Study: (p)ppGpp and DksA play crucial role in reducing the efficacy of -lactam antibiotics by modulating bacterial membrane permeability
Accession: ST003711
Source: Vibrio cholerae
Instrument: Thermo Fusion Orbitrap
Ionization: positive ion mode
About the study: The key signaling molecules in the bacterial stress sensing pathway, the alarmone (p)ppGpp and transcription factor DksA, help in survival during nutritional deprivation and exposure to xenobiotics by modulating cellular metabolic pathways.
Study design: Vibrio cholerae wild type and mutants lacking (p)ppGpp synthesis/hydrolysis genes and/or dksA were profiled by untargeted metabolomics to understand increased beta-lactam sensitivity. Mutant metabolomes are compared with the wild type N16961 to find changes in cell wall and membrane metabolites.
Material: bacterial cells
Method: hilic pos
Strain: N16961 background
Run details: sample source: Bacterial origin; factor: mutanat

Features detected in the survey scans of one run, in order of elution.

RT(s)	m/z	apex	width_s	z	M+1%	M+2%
388	694.9556	8.0e3	12	-	-	-
388	770.8680	7.7e3	7	-	-	-
388	222.1125	7.7e3	55	-	-	-
388	284.2948	7.3e3	41	-	-	-
388	572.8569	6.9e3	7	-	-	-
388	594.9632	6.9e3	12	-	-	-
388	216.9065	5.6e3	20	-	-	-
390	427.0953	6.3e4	7	1	17	-
390	472.8817	6.2e4	12	-	-	-
390	528.7647	2.3e4	12	-	-	-
390	608.8147	2.2e4	12	-	-	-
390	554.8848	2.1e4	14	-	-	-
390	592.8408	2.0e4	12	-	-	-
390	272.8729	1.6e4	12	-	-	-
390	465.0513	1.5e4	9	-	-	-
390	506.7828	1.4e4	9	-	-	-
390	706.7919	1.4e4	11	-	-	-
390	358.1012	1.3e4	7	-	-	-
390	474.8794	1.3e4	11	-	-	-
390	306.9382	1.1e4	18	-	-	-
390	664.6973	9.6e3	11	-	-	-
390	546.8144	9.1e3	12	-	-	-
390	490.8086	9.1e3	7	-	-	-
390	334.9332	8.9e3	11	-	-	-
390	804.7682	8.0e3	7	-	-	-
390	610.8127	7.6e3	7	-	-	-
390	744.7475	7.5e3	9	-	-	-
390	322.9929	7.3e3	14	-	-	-
390	353.2224	6.9e3	35	-	-	-
390	402.9781	5.8e3	7	-	-	-
392	158.9220	5.7e4	34	-	-	-
392	320.1453	3.9e4	7	-	-	-
392	264.0900	3.8e4	11	-	-	-
392	430.7876	3.4e4	14	-	-	-
392	544.7386	2.6e4	12	-	-	-
392	408.8057	1.8e4	11	-	-	-
392	566.7207	1.5e4	11	-	-	-
392	582.6947	1.2e4	11	-	-	-
392	142.9481	1.1e4	32	-	-	-
392	728.7730	1.1e4	9	-	-	-
392	256.8989	1.0e4	16	-	-	-
392	610.1843	9.0e3	53	-	-	-
392	546.7364	8.6e3	9	-	-	-
392	378.9594	8.0e3	11	-	-	-
392	458.9059	7.5e3	9	-	-	-
392	141.1135	7.0e3	51	-	-	-
392	826.7504	6.8e3	7	-	-	-
392	512.7907	6.8e3	9	-	-	-
392	99.1169	6.4e3	43	-	-	-
392	195.1228	6.4e3	37	-	-	-
392	133.0860	5.1e3	35	-	-	-
394	294.8548	6.9e4	16	-	-	-
394	416.9152	4.2e4	23	-	-	-
394	244.2020	3.9e4	9	-	-	-
394	446.7615	3.8e4	14	-	-	-
394	176.8941	3.8e4	18	-	-	-
394	312.8269	2.2e4	14	-	-	-
394	400.9413	1.9e4	27	-	-	-
394	278.8809	1.5e4	14	-	-	-
394	392.8317	1.3e4	11	-	-	-
394	414.8138	1.2e4	11	-	-	-
394	468.7436	1.2e4	14	-	-	-
394	232.9014	1.2e4	12	-	-	-
394	246.9171	1.2e4	14	-	-	-
394	484.7175	1.1e4	11	-	-	-
394	410.8814	1.1e4	34	-	-	-
394	194.0326	9.7e3	20	-	-	-
394	230.0425	9.6e3	18	-	-	-
394	448.7596	9.1e3	12	-	-	-
394	293.1748	8.0e3	48	-	-	-
394	530.8403	7.9e3	25	-	-	-
394	115.0755	7.8e3	48	-	-	-
394	248.9327	7.6e3	21	-	-	-
394	382.8499	6.9e3	9	-	-	-
394	394.9076	6.8e3	16	-	-	-
394	160.9201	6.8e3	9	-	-	-
394	289.2374	6.7e3	41	-	-	-
394	574.8296	6.7e3	20	-	-	-
394	418.9132	6.1e3	34	-	-	-
394	452.7697	5.8e3	21	-	-	-
395	215.2231	4.2e4	39	-	-	-
395	332.8108	2.1e4	27	-	-	-
395	454.8711	1.8e4	12	-	-	-
395	406.7433	1.7e4	25	-	-	-
395	370.7849	1.1e4	25	-	-	-
395	246.1812	1.1e4	5	-	-	-
395	360.9782	1.0e4	53	-	-	-
395	386.7590	9.9e3	34	-	-	-
395	274.2741	8.2e3	39	-	-	-
395	550.7466	8.2e3	7	-	-	-
395	180.1594	7.4e3	35	-	-	-
395	309.2466	6.7e3	34	-	-	-
395	352.8135	6.3e3	27	-	-	-
395	86.0966	6.0e3	37	-	-	-
395	358.9308	5.7e3	30	-	-	-
395	370.7667	5.5e3	27	-	-	-
397	368.7875	1.9e4	28	-	-	-
397	254.1612	1.9e4	12	-	-	-
397	384.7614	1.7e4	12	-	-	-
397	422.7173	1.5e4	23	-	-	-
397	438.8972	1.3e4	32	-	-	-
397	143.1180	1.2e4	53	-	-	-
397	175.1329	9.8e3	53	-	-	-
397	296.8530	9.6e3	12	-	-	-
397	354.2851	9.0e3	50	-	-	-
397	316.8369	8.6e3	30	-	-	-
397	424.7150	8.4e3	23	-	-	-
397	374.9048	8.4e3	34	-	-	-
397	590.8042	7.3e3	23	-	-	-
397	542.6761	7.2e3	23	-	-	-
397	290.2690	6.9e3	41	-	-	-
397	130.0976	6.9e3	41	-	-	-
397	359.9051	6.0e3	11	-	-	-
397	482.6735	5.9e3	27	-	-	-
399	186.1601	4.1e4	11	-	-	-
399	158.1540	1.2e4	67	-	-	-
399	320.2877	8.7e3	51	-	-	-
399	109.0761	8.2e3	55	-	-	-
399	306.2429	6.2e3	16	-	-	-
399	611.1850	5.3e3	32	-	-	-
401	814.9980	2.1e4	7	-	-	-
401	803.1621	1.8e4	7	-	-	-
401	799.0241	1.6e4	7	-	-	-
401	737.0238	1.6e4	7	-	-	-
401	765.2060	1.5e4	7	-	-	-
401	754.9952	1.4e4	7	-	-	-
401	841.1181	1.3e4	7	-	-	-
401	342.1396	1.3e4	7	-	-	-
401	643.0887	1.1e4	7	-	-	-
401	139.0503	9.6e3	53	-	-	-
401	205.0859	8.8e3	53	-	-	-
401	452.3220	6.6e3	48	-	-	-
401	388.3422	6.1e3	35	-	-	-
401	225.1445	5.1e3	11	-	-	-
401	70.0653	5.1e3	20	-	-	-
403	617.0650	7.0e4	7	1	23	48
403	663.0912	5.5e4	7	1	24	-
403	601.0910	3.5e4	7	1	21	32
403	690.9973	2.0e4	7	-	-	-
403	520.1874	2.0e4	7	-	-	-
403	717.0214	1.8e4	7	-	-	-
403	752.9977	1.8e4	9	-	-	-
403	418.2297	1.7e4	7	-	-	-
403	581.0884	1.7e4	7	-	-	-
403	504.1923	1.5e4	7	-	-	-
403	692.9945	1.5e4	7	-	-	-
403	675.0235	1.2e4	7	-	-	-
403	202.1550	1.1e4	7	-	-	-
403	677.0207	8.7e3	7	-	-	-
403	136.1050	8.2e3	50	-	-	-
403	145.0496	8.1e3	7	-	-	-
403	565.1142	7.4e3	7	-	-	-
403	98.0714	5.1e3	32	-	-	-
404	168.1496	2.4e4	12	-	-	-
404	132.1150	2.1e4	7	-	-	-
404	289.2738	2.0e4	135	-	-	-
404	161.1285	7.8e3	9	-	-	-
404	213.2074	5.9e3	27	-	-	-
404	412.8790	5.6e3	28	-	-	-
406	198.8760	1.2e4	32	-	-	-
406	107.0704	1.1e4	67	-	-	-
406	324.7585	8.7e3	28	-	-	-
406	217.1071	8.2e3	48	-	-	-
406	480.6759	7.6e3	27	-	-	-
406	221.1384	7.1e3	44	-	-	-
406	115.0503	6.4e3	35	-	-	-
406	111.1169	6.3e3	25	-	-	-
406	125.1074	5.7e3	37	-	-	-
406	125.0710	5.7e3	28	-	-	-
406	123.0918	5.0e3	18	-	-	-
408	463.1460	3.5e4	76	-	-	-
408	270.8105	2.2e4	28	-	-	-
408	304.2483	1.6e4	74	-	-	-
408	127.1231	1.1e4	43	-	-	-
408	390.7694	8.1e3	30	-	-	-
408	328.7692	8.1e3	20	-	-	-
408	101.0962	5.5e3	34	-	-	-
408	226.1802	5.1e3	37	-	-	-
410	196.8779	7.5e4	34	-	-	-
410	286.7845	2.8e4	34	-	-	-
410	371.3157	1.7e4	206	1	33	-
410	180.9040	1.7e4	32	-	-	-
410	288.7820	1.3e4	32	-	-	-
410	306.7872	1.1e4	20	-	-	-
410	322.7611	1.1e4	28	-	-	-
410	308.7844	1.1e4	27	-	-	-
410	310.7640	1.0e4	21	-	-	-
410	408.7408	1.0e4	32	-	-	-
410	280.1625	9.0e3	62	-	-	-
410	139.1482	8.8e3	53	-	-	-
410	145.1085	8.6e3	7	-	-	-
410	418.6757	8.1e3	16	-	-	-
410	122.0714	7.7e3	9	-	-	-
410	257.2475	6.8e3	35	-	-	-
410	330.7665	6.7e3	14	-	-	-
410	444.6994	6.0e3	18	-	-	-
410	368.7224	5.9e3	14	-	-	-
410	404.6991	5.9e3	21	-	-	-
410	402.7019	5.7e3	7	-	-	-
410	348.7381	5.3e3	14	-	-	-
410	307.1905	5.1e3	19	-	-	-
411	293.2879	3.5e4	126	-	-	-
411	214.8499	2.6e4	44	-	-	-
411	113.1074	2.4e4	62	-	-	-
411	237.0904	2.3e4	9	-	-	-
411	344.7431	1.5e4	28	-	-	-
411	346.7404	1.5e4	28	-	-	-
411	141.1639	1.3e4	57	-	-	-
411	226.8208	1.1e4	16	-	-	-
411	264.2534	9.7e3	51	-	-	-
411	272.8080	9.5e3	28	-	-	-
411	104.9924	9.4e3	28	-	-	-
411	244.7870	7.4e3	14	-	-	-
411	172.1526	7.1e3	34	-	-	-
411	520.6294	6.6e3	14	-	-	-
411	282.2792	5.8e3	39	-	-	-
411	152.8883	5.7e3	16	-	-	-
411	290.2771	5.1e3	21	-	-	-
411	294.7898	5.1e3	14	-	-	-
413	464.1432	2.6e4	74	1	26	-
413	158.0125	2.0e4	55	-	-	-
413	146.1652	1.2e4	35	-	-	-
413	131.0816	1.1e4	55	-	-	-
413	283.2245	8.4e3	41	-	-	-
413	337.3143	7.6e3	37	-	-	-
413	116.0165	6.9e3	35	-	-	-
413	427.3784	6.3e3	35	-	-	-
413	366.7251	6.0e3	14	-	-	-
413	256.2635	5.7e3	28	-	-	-
413	114.0663	5.2e3	16	-	-	-
413	327.0082	5.2e3	28	-	-	-
415	689.2113	7.1e4	7	-	-	-
415	779.1176	4.1e4	9	-	-	-
415	229.0585	3.1e4	9	-	-	-
415	763.1438	2.1e4	7	-	-	-
415	781.1146	1.9e4	7	-	-	-
415	85.1013	1.8e4	62	-	-	-
415	89.1075	1.6e4	16	-	-	-
415	129.1023	1.6e4	14	-	-	-
415	267.0144	1.4e4	9	-	-	-
415	297.2398	1.3e4	41	-	-	-
415	360.7170	1.3e4	28	-	-	-
415	391.2844	1.3e4	204	-	-	-
415	169.1336	1.2e4	39	-	-	-
415	342.1395	9.1e3	7	-	-	-
415	355.0116	6.3e3	28	-	-	-
415	118.0945	5.7e3	30	-	-	-
417	259.2268	1.4e4	306	-	-	-
417	445.1202	1.2e4	65	-	-	-
417	173.0921	8.5e3	12	-	-	-
417	292.2200	8.2e3	55	-	-	-
417	276.2534	8.1e3	48	-	-	-
417	292.7925	7.8e3	16	-	-	-
417	255.2431	7.2e3	37	-	-	-
417	434.6497	5.8e3	16	-	-	-
417	199.0390	5.6e3	21	-	-	-
417	139.0754	5.5e3	20	-	-	-
417	122.0894	5.0e3	19	-	-	-
419	148.6567	1.5e4	27	-	-	-
419	144.9275	1.5e4	19	-	-	-
419	384.6965	1.2e4	18	-	-	-
419	96.9219	1.1e4	23	-	-	-
419	302.7507	8.3e3	14	-	-	-
419	251.2047	8.2e3	51	-	-	-
419	263.2492	8.1e3	44	-	-	-
419	320.7168	8.0e3	18	-	-	-
419	215.1254	7.4e3	34	-	-	-
419	300.7535	7.1e3	16	-	-	-
419	306.3004	6.9e3	41	-	-	-
419	282.8398	5.7e3	11	-	-	-
419	153.1274	5.4e3	34	-	-	-
420	139.1118	2.6e4	329	-	-	-
420	149.0234	2.3e4	97	-	-	-
420	277.2652	1.8e4	71	-	-	-
420	234.8339	1.6e4	21	-	-	-
420	308.7665	1.6e4	19	-	-	-
420	199.1693	1.2e4	76	-	-	-
420	262.7581	1.1e4	18	-	-	-
420	249.0636	1.1e4	11	-	-	-
420	382.6989	1.1e4	18	-	-	-
420	336.6906	7.8e3	16	-	-	-
420	186.8283	7.3e3	27	-	-	-
420	142.0350	6.6e3	30	-	-	-
420	334.3034	5.9e3	41	-	-	-
420	144.1383	5.3e3	27	-	-	-
422	324.7404	2.7e4	9	-	-	-
422	296.3061	2.0e4	34	1	26	-
422	290.8004	1.7e4	19	-	-	-
422	400.6705	1.7e4	7	-	-	-
422	244.7920	1.6e4	5	-	-	-
422	420.3191	1.6e4	65	-	-	-
422	242.7948	1.6e4	11	-	-	-
422	398.6732	1.3e4	7	-	-	-
422	71.0857	1.2e4	92	-	-	-
422	318.7247	1.1e4	12	-	-	-
422	292.7981	8.0e3	16	-	-	-
422	199.2056	7.9e3	48	-	-	-
424	250.8078	6.6e4	12	-	-	-
424	388.7200	4.2e4	9	-	-	-
424	450.7204	3.6e4	12	-	-	-
424	350.7641	3.4e4	12	-	-	-
424	612.6769	3.3e4	11	-	-	-
424	308.7720	3.3e4	12	-	-	-
424	390.7178	2.8e4	11	-	-	-
424	352.7619	2.7e4	12	-	-	-
424	650.6329	2.6e4	9	-	-	-
424	652.6312	2.5e4	11	-	-	-
424	552.6748	2.5e4	9	-	-	-
424	452.7181	2.2e4	12	-	-	-
424	326.7380	2.0e4	14	-	-	-
424	169.0374	2.0e4	16	-	-	-
424	424.6969	1.5e4	11	-	-	-
424	586.6535	1.4e4	11	-	-	-
424	426.6943	1.3e4	7	-	-	-
424	380.7068	1.3e4	9	-	-	-
424	488.6764	1.3e4	11	-	-	-
426	231.0994	6.4e4	16	-	-	-
426	306.7743	6.0e4	12	-	-	-
426	414.7439	5.8e4	11	-	-	-
426	234.8400	4.1e4	12	-	-	-
426	370.7539	3.8e4	11	-	-	-
426	550.6768	3.3e4	11	-	-	-
426	378.7860	3.0e4	11	-	-	-
426	453.1675	2.6e4	16	-	-	-
426	574.7213	2.6e4	9	-	-	-
426	614.6750	2.5e4	12	-	-	-
426	278.8297	2.5e4	11	-	-	-
426	640.6990	2.4e4	11	-	-	-
426	338.8319	2.2e4	11	-	-	-
426	294.9295	2.1e4	14	-	-	-
426	416.7419	2.1e4	11	-	-	-
426	812.5897	1.7e4	11	-	-	-
426	712.6334	1.7e4	9	-	-	-
426	404.7514	1.5e4	9	-	-	-
426	852.5437	1.4e4	11	-	-	-
426	203.0855	1.0e4	42	-	-	-
426	457.2715	9.2e3	11	-	-	-
426	343.2247	9.1e3	12	-	-	-
426	488.6949	6.9e3	11	-	-	-
427	350.7826	3.9e4	9	-	-	-
427	360.8122	3.7e4	9	-	-	-
427	336.8527	3.5e4	9	-	-	-
427	476.7628	3.4e4	9	-	-	-
427	674.6775	2.8e4	9	-	-	-
427	136.9603	2.7e4	7	-	-	-
427	708.6745	2.4e4	9	-	-	-
427	448.7413	2.3e4	11	-	-	-
427	656.7231	2.0e4	7	-	-	-
427	234.9622	1.9e4	7	-	-	-
427	612.6959	1.9e4	9	-	-	-
427	676.6757	1.6e4	9	-	-	-
427	414.2155	1.6e4	12	-	-	-
427	512.7212	1.6e4	11	-	-	-
427	450.7391	1.5e4	11	-	-	-
427	812.6086	1.3e4	7	-	-	-
427	576.7193	1.2e4	9	-	-	-
427	548.6974	1.2e4	7	-	-	-
427	392.9065	1.1e4	9	-	-	-
427	338.8511	1.1e4	9	-	-	-
427	317.1151	9.8e3	16	-	-	-
427	201.0888	9.5e3	11	-	-	-
427	312.8084	9.5e3	14	-	-	-
427	406.7494	9.4e3	9	-	-	-
427	140.9176	8.6e3	9	-	-	-
429	474.7836	7.5e4	9	-	-	-
429	670.7189	7.3e4	7	-	-	-
429	140.9365	7.1e4	9	-	-	-
429	276.8505	6.9e4	9	-	-	-
429	474.7650	6.8e4	9	-	-	-
429	614.8080	6.7e4	7	-	-	-
429	388.8607	6.7e4	7	-	-	-
429	271.1307	6.6e4	12	-	-	-
429	768.6957	6.4e4	7	-	-	-
429	124.9227	6.2e4	9	-	-	-
429	432.8512	6.0e4	7	-	-	-
429	180.8715	5.8e4	11	-	-	-
429	266.8392	5.7e4	9	-	-	-
429	456.7907	5.6e4	7	-	-	-
429	608.7187	5.5e4	7	-	-	-
429	304.8629	5.5e4	7	-	-	-
429	376.8257	5.5e4	7	-	-	-
429	634.7424	5.3e4	9	-	-	-
429	512.8743	5.2e4	7	-	-	-
429	672.6982	5.2e4	9	-	-	-
429	406.8268	5.0e4	7	-	-	-
429	376.8068	4.8e4	9	-	-	-
429	672.7172	4.8e4	7	-	-	-
429	770.6750	4.6e4	7	-	-	-
429	138.9195	4.5e4	12	-	-	-
429	294.8799	4.5e4	9	-	-	-
429	336.8716	4.3e4	7	-	-	-
429	654.7432	4.3e4	7	-	-	-
429	414.7625	4.2e4	9	-	-	-
429	634.7612	4.1e4	7	-	-	-
429	572.7420	4.0e4	7	-	-	-
429	534.8045	4.0e4	7	-	-	-
429	446.7619	3.9e4	9	-	-	-
429	752.7204	3.8e4	9	-	-	-
429	534.7861	3.7e4	7	-	-	-
429	510.7416	3.6e4	9	-	-	-
